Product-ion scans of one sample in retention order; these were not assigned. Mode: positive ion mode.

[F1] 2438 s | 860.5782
106.8506 [5] 110.0204 [6] 120.9661 [20] 132.9715 [6] 184.0732 [41] 187.0674 [6] 207.9975 [100] 208.7774 [5] 244.1608 [5] 254.1809 [5]
402.2420 [5] 581.9309 [5] 619.9265 [5] 650.2771 [6] 653.5403 [10] 675.5284 [28] 719.4886 [9] 849.9715 [6]

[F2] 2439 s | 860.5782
511.4913 [12] 642.3278 [11] 653.6355 [25] 675.5731 [100] 719.5697 [19] 746.4307 [8] 762.6917 [26] 772.5011 [16] 773.5944 [77] 775.6166 [17]
776.4971 [9] 779.5686 [9] 801.5850 [22] 802.7145 [10] 817.5366 [21] 840.8746 [10] 842.6621 [9] 843.4635 [19]

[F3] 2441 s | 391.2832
137.0912 [26] 138.9998 [16] 149.1078 [36] 181.1045 [34] 249.0159 [36] 270.0877 [19] 277.2674 [27] 279.2146 [100] 303.2561 [21] 331.2739 [14]
332.3096 [18] 345.3660 [11] 355.3605 [29] 361.2025 [45] 363.4377 [32] 373.3317 [42]

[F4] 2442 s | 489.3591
208.0462 [6] 350.3511 [37] 388.2914 [8] 406.2906 [25] 471.3568 [66] 472.3523 [100] 473.3810 [10]

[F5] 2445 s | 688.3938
149.0035 [35] 293.2684 [40] 349.3071 [94] 350.3883 [73] 370.1506 [37] 405.4570 [53] 450.4584 [32] 473.8964 [29] 497.7871 [35] 527.1094 [100]
531.1230 [45] 571.8864 [37] 612.2307 [44] 613.5417 [57] 625.8112 [65] 631.6330 [36] 670.6111 [44] 680.2899 [62]

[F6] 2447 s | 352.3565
114.1519 [17] 142.1720 [14] 158.1366 [14] 165.1066 [9] 198.1792 [9] 212.1390 [32] 240.2632 [15] 245.2701 [11] 249.1594 [13] 254.2807 [8]
268.3056 [68] 282.2408 [31] 293.0855 [11] 315.2741 [18] 316.1797 [9] 333.3493 [50] 334.2813 [19] 335.4168 [100]

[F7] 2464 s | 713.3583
257.0564 [13] 286.2017 [15] 372.4277 [14] 389.1764 [14] 428.1302 [13] 454.1569 [17] 476.3701 [21] 576.4448 [47] 589.6219 [100] 593.5270 [24]
598.2905 [15] 614.6886 [57] 615.4333 [38] 649.5023 [25] 664.7218 [13] 676.6279 [15] 694.7179 [37] 695.6208 [35]

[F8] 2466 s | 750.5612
100.1120 [2] 184.0731 [44] 185.0767 [3] 750.5613 [100]

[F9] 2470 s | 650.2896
275.2992 [8] 293.2789 [37] 339.9697 [100] 468.1230 [5] 496.2622 [10] 510.1362 [16] 524.2817 [13] 538.2842 [8] 552.3600 [17] 566.2758 [8]
580.2137 [10] 594.2018 [6]

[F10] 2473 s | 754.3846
184.0356 [47] 319.1274 [14] 393.4478 [23] 475.3507 [19] 479.2996 [17] 496.3043 [17] 498.2987 [35] 499.5579 [35] 612.4679 [47] 613.4034 [19]
630.6488 [22] 655.6799 [100] 656.6190 [53] 657.4648 [24] 694.6410 [33] 710.3571 [41] 735.5814 [76] 736.7545 [27]

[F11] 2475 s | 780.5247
184.1276 [7] 639.5865 [100] 682.5704 [4] 719.6893 [5] 720.5966 [5] 737.5591 [13] 762.5693 [25]

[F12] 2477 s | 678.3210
303.2624 [17] 321.3729 [43] 339.9137 [100] 482.1797 [9] 496.2274 [12] 510.1307 [15] 524.2324 [7] 538.1945 [18] 552.1814 [26] 566.2057 [31]
580.2938 [21] 594.3774 [25] 608.2352 [14] 622.2299 [16] 660.6551 [5]

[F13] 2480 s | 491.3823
127.0121 [4] 181.0590 [19] 193.0588 [5] 208.0697 [27] 210.0851 [19] 222.0855 [8] 350.3412 [53] 352.3490 [4] 390.2737 [15] 407.2886 [5]
408.2838 [100] 446.3344 [4] 473.3473 [62] 474.3314 [80]

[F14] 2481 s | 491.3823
207.9688 [5] 210.0684 [5] 350.3308 [28] 390.2739 [8] 408.2858 [27] 446.4354 [9] 473.3350 [86] 474.3365 [100]

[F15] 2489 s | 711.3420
155.0151 [44] 265.2905 [25] 321.2053 [40] 337.3499 [25] 398.0931 [30] 409.4796 [42] 427.0104 [31] 444.6664 [26] 455.1807 [43] 457.2795 [33]
508.6903 [30] 545.5146 [26] 575.5819 [54] 630.7275 [45] 655.8494 [36] 678.6892 [32] 692.7948 [100] 693.6245 [60]

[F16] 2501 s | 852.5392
183.9538 [35] 634.4342 [4] 649.5983 [4] 666.5476 [7] 667.5538 [100] 747.5381 [9] 765.5388 [12] 834.5577 [31]

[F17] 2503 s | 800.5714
183.9435 [34] 617.5751 [4] 659.5170 [13] 677.5482 [5] 741.5336 [15] 757.5005 [32] 782.5714 [100]

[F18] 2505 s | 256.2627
87.0140 [23] 100.0588 [15] 128.1098 [9] 139.8680 [6] 156.1158 [14] 158.1660 [19] 183.9848 [7] 195.0677 [25] 196.1505 [27] 196.9831 [16]
197.9524 [5] 213.1180 [15] 214.1915 [22] 220.1770 [35] 224.0068 [14] 228.1509 [11] 238.1895 [100] 239.1530 [15]

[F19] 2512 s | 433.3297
85.0676 [16] 99.0466 [8] 127.0261 [45] 141.0399 [45] 148.9193 [16] 208.8743 [4] 210.9273 [4] 275.0395 [91] 289.0644 [100] 293.1930 [15]
307.1064 [11] 320.8702 [40] 322.3022 [4] 322.9426 [33] 415.1893 [5] 416.2569 [8]

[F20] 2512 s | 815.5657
164.0079 [6] 182.1450 [6] 184.0730 [100] 185.0774 [7] 198.9736 [21] 267.0495 [6] 301.2277 [6] 465.2333 [30] 485.2054 [6] 487.2180 [23]
509.2020 [41] 515.6014 [5] 539.8966 [7] 545.2306 [12] 560.1447 [7] 583.1856 [6] 674.5157 [8] 717.4744 [12]

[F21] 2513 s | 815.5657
198.9738 [22] 289.1339 [20] 510.7235 [18] 549.5574 [19] 607.5028 [18] 630.3667 [20] 670.6195 [19] 673.7693 [28] 674.6124 [21] 682.4554 [20]
693.7423 [18] 717.5167 [69] 728.3871 [21] 756.3319 [47] 771.5404 [18] 772.5239 [100] 779.5021 [19] 797.6587 [87]

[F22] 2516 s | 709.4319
262.2327 [38] 263.1928 [55] 300.1930 [28] 327.2581 [28] 341.2789 [35] 391.3149 [61] 461.1614 [40] 473.9309 [36] 529.5588 [60] 585.4926 [36]
586.3528 [24] 590.5515 [36] 610.6135 [28] 648.9314 [36] 663.5947 [35] 672.6730 [42] 690.7065 [100] 691.5397 [73]

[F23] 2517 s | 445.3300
139.0262 [23] 170.1776 [6] 206.0335 [20] 287.1606 [10] 289.0959 [13] 297.2950 [4] 305.2072 [4] 307.0623 [27] 340.8599 [6] 360.9272 [6]
362.2303 [38] 363.2802 [6] 385.3553 [8] 399.3788 [4] 417.4749 [4] 427.6581 [38] 428.3324 [100] 429.2001 [32]

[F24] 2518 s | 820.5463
183.9633 [35] 496.2822 [4] 602.3759 [9] 637.4882 [7] 761.4426 [100]

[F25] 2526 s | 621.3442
161.0960 [2] 173.0359 [1] 225.0675 [13] 229.0987 [9] 239.0830 [11] 271.2059 [1] 281.1299 [3] 285.1613 [1] 295.1459 [1] 337.1927 [7]
351.2083 [2] 415.1798 [24] 433.1537 [2] 509.1847 [1] 565.2877 [2] 621.3483 [100]

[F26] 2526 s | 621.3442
225.0168 [14] 229.0092 [10] 239.0001 [15] 337.1666 [14] 415.1609 [100] 565.2516 [18] 621.3509 [92]

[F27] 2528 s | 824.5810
183.9651 [100] 524.3687 [4] 641.6061 [7] 683.6133 [4] 765.5970 [17] 806.5551 [51]

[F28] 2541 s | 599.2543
213.0531 [11] 269.1815 [18] 287.9342 [12] 311.3161 [11] 312.2509 [35] 313.3321 [85] 317.3774 [30] 318.2499 [35] 325.2192 [14] 337.2078 [12]
339.3299 [24] 487.3673 [16] 535.4923 [23] 538.7214 [19] 543.3104 [100] 553.3647 [37] 562.8061 [18] 580.7085 [24]

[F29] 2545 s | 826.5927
184.0025 [21] 641.6118 [6] 728.5494 [5] 767.5416 [8] 808.5764 [100]

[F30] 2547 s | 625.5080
142.9081 [29] 144.9889 [25] 171.0466 [23] 183.0885 [28] 195.0948 [30] 201.1085 [31] 227.1317 [23] 239.1902 [31] 240.2586 [29] 285.1825 [31]
293.3187 [25] 294.2930 [32] 313.2514 [84] 314.2181 [100] 315.2588 [44] 341.2828 [98] 368.2522 [35] 369.2147 [40]

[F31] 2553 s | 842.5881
184.0535 [7] 506.4230 [4] 524.4232 [25] 622.4709 [9] 783.5574 [13] 806.6045 [8] 824.5923 [100] 826.0118 [4]

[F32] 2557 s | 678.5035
184.0474 [100] 185.0103 [8] 339.9416 [5] 366.0402 [5] 372.2643 [4] 377.1596 [8] 450.1800 [8] 468.3536 [15] 566.2800 [4] 622.3949 [8]

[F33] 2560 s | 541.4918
201.1435 [18] 201.9745 [11] 368.3481 [12] 439.3105 [14] 450.5501 [14] 452.2138 [12] 453.5286 [9] 457.5317 [14] 467.2822 [11] 469.3148 [24]
485.3326 [15] 496.5649 [29] 497.3078 [15] 505.5944 [38] 513.4182 [8] 523.4471 [100] 524.4044 [67] 525.4001 [9]

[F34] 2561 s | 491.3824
151.0302 [22] 199.1132 [27] 207.1594 [6] 224.2452 [25] 249.0786 [50] 269.3179 [21] 310.6669 [6] 313.3537 [22] 341.2729 [41] 363.4310 [10]
379.4200 [10] 403.0040 [100] 445.3738 [21] 462.5031 [13] 473.3898 [82] 474.0567 [53]

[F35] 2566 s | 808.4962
183.9813 [31] 385.2910 [5] 623.5031 [100] 666.5538 [7] 667.5369 [63] 710.5360 [8] 790.5366 [8]

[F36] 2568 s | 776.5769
183.9416 [100] 496.3836 [5] 504.2855 [19] 522.4033 [37] 758.5509 [96]

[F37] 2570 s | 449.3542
141.1068 [58] 142.1068 [63] 143.1506 [13] 149.0788 [12] 168.0307 [12] 219.2747 [12] 289.2522 [17] 290.1077 [69] 291.1562 [76] 293.3456 [9]
307.3280 [14] 308.2382 [88] 309.1753 [100] 377.4669 [29] 391.3020 [9] 431.3000 [97] 432.3704 [30] 449.3585 [56]

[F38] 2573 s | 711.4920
262.2267 [40] 263.2518 [50] 264.2432 [77] 265.2497 [32] 319.3523 [18] 339.1577 [15] 387.4113 [28] 401.3462 [16] 528.7737 [17] 529.5901 [56]
530.5337 [100] 531.6514 [86] 547.6198 [28] 548.5770 [42] 549.8584 [18] 587.6601 [26] 640.5841 [24] 693.3335 [21]

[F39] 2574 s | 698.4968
201.1793 [18] 217.1758 [49] 251.2452 [42] 357.1847 [19] 367.3053 [24] 386.2965 [44] 525.5648 [17] 583.4485 [21] 600.6999 [35] 609.9843 [25]
638.3327 [92] 639.2914 [31] 640.4263 [27] 642.5361 [75] 653.3934 [37] 675.2481 [37] 680.6423 [100] 688.2352 [29]

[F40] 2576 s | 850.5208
526.2827 [4] 665.5622 [100] 730.6143 [5] 791.5135 [6] 832.5768 [11]

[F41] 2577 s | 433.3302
98.9842 [100] 149.0231 [38] 170.0961 [8] 208.0696 [24] 208.9527 [21] 210.9498 [27] 292.2989 [5] 320.9196 [5] 350.2414 [44] 416.2886 [45]

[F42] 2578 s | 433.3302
149.0017 [4] 208.0193 [9] 208.8406 [8] 210.9488 [9] 275.1108 [9] 289.1845 [7] 318.8914 [13] 320.8440 [100] 321.9041 [4] 322.8906 [72]
350.2765 [24] 416.2744 [54] 417.2802 [5]

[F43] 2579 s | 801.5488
313.2007 [47] 341.2984 [41] 397.1834 [53] 472.5476 [56] 496.5274 [60] 524.5217 [66] 535.7003 [39] 575.5324 [64] 582.2789 [48] 585.6150 [31]
618.4375 [48] 636.4124 [36] 660.6787 [100] 678.7373 [97] 739.8684 [31] 742.3157 [70] 773.6620 [30] 783.5365 [99]

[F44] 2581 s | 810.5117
623.4717 [12] 624.5457 [19] 625.5160 [100] 712.4764 [6]

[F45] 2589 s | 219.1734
131.0618 [11] 149.9586 [20] 161.0997 [14] 179.1620 [5] 191.2068 [18] 201.1829 [42] 203.1457 [100]

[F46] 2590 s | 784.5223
184.0730 [100] 203.1426 [10] 219.1741 [30] 220.1773 [17] 260.1645 [5] 437.3359 [5] 686.4250 [14]

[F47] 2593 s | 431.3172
170.0639 [8] 206.0637 [25] 228.2454 [4] 343.0844 [5] 348.2977 [48] 413.3271 [9] 414.2579 [100]

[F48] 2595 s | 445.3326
170.0997 [10] 206.0485 [14] 306.3029 [4] 362.2969 [39] 428.3276 [100] 429.3849 [7]

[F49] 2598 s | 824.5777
276.8962 [14] 295.3366 [52] 334.2644 [6] 418.2780 [25] 437.2897 [30] 651.9150 [11] 726.5348 [40] 765.7999 [52] 767.2843 [23] 781.2936 [53]
788.2896 [34] 802.1882 [16] 806.5717 [100]

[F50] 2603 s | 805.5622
152.0065 [24] 219.1737 [22] 241.1559 [21] 370.1730 [100] 588.3402 [65]

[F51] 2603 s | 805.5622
241.1360 [12] 370.1271 [56] 588.2971 [100]

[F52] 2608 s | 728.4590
184.0221 [17] 193.0421 [20] 263.0078 [13] 264.2614 [16] 303.0243 [29] 371.1155 [25] 377.4225 [14] 387.2957 [11] 388.2108 [22] 391.4272 [16]
416.1356 [36] 444.0707 [23] 500.2851 [29] 524.5906 [14] 655.4103 [20] 672.4091 [100] 691.6646 [15] 700.8810 [21]

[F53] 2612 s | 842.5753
184.0454 [17] 417.4523 [8] 506.7235 [6] 524.3937 [18] 586.4290 [13] 599.3331 [7] 612.3646 [11] 622.3240 [100] 624.2693 [6] 656.6617 [9]
657.7245 [20] 662.2568 [29] 729.3546 [11] 741.5107 [15] 742.9404 [23] 785.4678 [9] 824.6915 [48] 825.6832 [9]

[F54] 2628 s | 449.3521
167.0753 [8] 191.1646 [8] 251.1678 [9] 289.1772 [43] 290.2506 [83] 291.2170 [100] 307.2952 [12] 308.2238 [44] 309.2408 [40] 313.3698 [22]
353.2547 [8] 359.3916 [11] 375.3900 [14] 389.1644 [11] 413.4741 [38] 431.4675 [51] 432.3953 [9] 433.3663 [8]

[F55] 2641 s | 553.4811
409.4435 [7] 463.5257 [16] 481.4683 [100] 535.5645 [44]

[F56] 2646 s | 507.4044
95.0853 [11] 125.0149 [10] 131.9780 [6] 135.1146 [6] 153.0344 [6] 193.8268 [7] 195.0555 [7] 196.0613 [8] 201.8267 [7] 213.0982 [7]
222.0675 [8] 271.0505 [7] 332.1270 [6] 336.3570 [10] 417.3910 [8] 433.3086 [7] 461.3358 [8] 489.3335 [100]

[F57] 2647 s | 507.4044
183.2278 [16] 269.2654 [12] 303.1566 [9] 334.9118 [25] 379.3677 [12] 409.0844 [20] 420.2808 [100] 437.4351 [42] 447.1596 [71] 489.3418 [64]

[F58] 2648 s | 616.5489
261.1397 [7] 264.3298 [100] 275.2838 [7] 325.3708 [17] 350.2390 [4] 352.3285 [19] 476.5830 [11] 553.4819 [4] 589.1929 [5] 598.5464 [9]
599.4841 [10]

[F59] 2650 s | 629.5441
137.1220 [13] 267.0815 [47] 289.2315 [17] 309.0975 [13] 387.3887 [21] 389.1186 [32] 500.5956 [27] 518.2803 [77] 523.4699 [29] 531.1808 [30]
532.4989 [44] 545.8494 [29] 550.2259 [20] 567.4968 [36] 593.4416 [45] 601.0842 [100] 612.0058 [89] 612.6360 [43]

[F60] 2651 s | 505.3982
414.4603 [5] 460.4671 [4] 487.3470 [100] 488.3317 [17]

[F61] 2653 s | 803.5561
184.0537 [99] 219.1336 [23] 304.1044 [12] 339.2961 [13] 339.9897 [17] 383.1755 [38] 445.3788 [21] 524.3716 [23] 549.5518 [22] 649.6158 [25]
662.6627 [38] 685.7772 [12] 705.7515 [31] 723.6553 [12] 729.5604 [16] 745.5688 [23] 785.6909 [100] 786.5992 [55]

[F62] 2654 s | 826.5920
184.0622 [11] 313.3607 [16] 434.2097 [11] 508.3721 [16] 547.8019 [11] 588.2288 [26] 599.5087 [12] 685.6399 [23] 694.5189 [19] 741.3619 [19]
783.5592 [15] 794.5054 [7] 808.6719 [100]

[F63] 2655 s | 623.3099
169.0895 [12] 171.1715 [12] 183.1093 [10] 185.0550 [13] 195.1980 [11] 197.1521 [11] 199.1009 [11] 201.1300 [15] 209.1379 [10] 211.1325 [10]
225.1606 [13] 239.1078 [17] 267.1649 [26] 293.2219 [11] 313.2310 [100] 321.9040 [16] 367.3103 [19] 606.2259 [35]

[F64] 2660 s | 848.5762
198.0640 [5] 473.6841 [4] 494.3806 [5] 522.3804 [6] 631.2705 [11] 637.8121 [9] 663.4860 [7] 665.5394 [16] 725.5732 [13] 789.6750 [51]
816.9894 [13] 829.9103 [10] 830.6943 [100]

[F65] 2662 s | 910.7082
282.9837 [29] 290.2873 [11] 477.4630 [10] 648.4589 [22] 649.6456 [34] 650.5610 [100] 652.5811 [29] 723.3716 [10] 724.5604 [31] 725.6041 [87]
727.6322 [11] 773.7537 [14] 823.6306 [22] 850.6458 [12] 851.4528 [20] 854.5104 [14] 892.9375 [16] 893.9375 [17]

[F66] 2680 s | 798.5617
183.9832 [65] 478.2921 [55] 496.4546 [5] 739.6478 [14] 780.5452 [100] 781.7847 [4]

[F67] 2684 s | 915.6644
266.1053 [83] 469.3773 [79] 555.4829 [12] 588.3917 [15] 599.0479 [24] 606.3855 [11] 651.6469 [36] 673.6827 [48] 731.6263 [13] 818.7406 [17]
828.5635 [25] 830.7041 [26] 832.7942 [13] 872.7660 [14] 879.9728 [13] 897.5055 [100] 898.4473 [44] 915.6626 [32]

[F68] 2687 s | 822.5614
184.0255 [72] 341.0301 [6] 478.3026 [100] 496.1996 [13] 510.5043 [9] 563.2748 [7] 566.4131 [7] 570.5856 [9] 580.4122 [6] 601.5980 [6]
623.5730 [10] 650.6111 [10] 681.6328 [18] 724.7521 [14] 737.4316 [5] 786.5580 [5] 804.5449 [72] 820.2795 [7]

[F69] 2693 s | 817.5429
203.0064 [4] 219.0773 [89] 464.1815 [6] 526.3707 [19] 576.1729 [13] 617.4109 [4] 632.2737 [24] 676.5929 [7] 688.4919 [27] 729.8868 [5]
744.3925 [100] 757.2959 [4] 773.3210 [5] 799.5453 [13]

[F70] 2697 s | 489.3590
206.0233 [4] 208.0169 [6] 350.3326 [37] 388.2499 [10] 406.2800 [25] 471.3718 [69] 472.3371 [100] 473.4521 [7] 489.3547 [14]

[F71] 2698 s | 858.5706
403.3705 [7] 455.4147 [6] 575.3796 [5] 637.8005 [4] 651.6268 [9] 672.5273 [11] 673.4607 [100] 674.3864 [17] 692.2076 [9] 715.7867 [6]
760.6501 [11] 768.5842 [8] 771.4821 [19] 775.6550 [15] 776.4296 [5] 795.6851 [26] 840.7693 [23] 841.5171 [10]

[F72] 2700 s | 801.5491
184.1037 [86] 219.1701 [27] 341.4182 [32] 438.4371 [14] 456.3632 [18] 470.3715 [19] 478.2364 [29] 483.3821 [42] 598.6221 [22] 632.4320 [21]
660.6257 [15] 721.6669 [24] 728.4061 [19] 741.6017 [21] 755.5840 [42] 765.5428 [22] 769.6986 [34] 783.7810 [100]

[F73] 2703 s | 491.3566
208.0184 [13] 227.2208 [5] 337.3802 [7] 351.7845 [4] 352.6555 [8] 363.4195 [9] 390.3413 [6] 408.3852 [6] 456.5115 [5] 470.3781 [10]
473.2854 [84] 474.3381 [100] 475.9536 [8]

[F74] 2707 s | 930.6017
286.9954 [42] 288.0251 [5] 339.4036 [5] 625.5277 [100]

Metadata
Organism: Mus musculus
Acquired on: LTQ Orbitrap Velos
Strain: C57BL/6J
Method: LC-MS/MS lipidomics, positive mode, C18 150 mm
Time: 6 days
Material: brain cortex
Treatment: West Nile virus E218A mutant
Extract: MPLEx chloroform/methanol, lipid phase
Title: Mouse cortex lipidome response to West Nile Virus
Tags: omics, lipidomics, WNV
MassIVE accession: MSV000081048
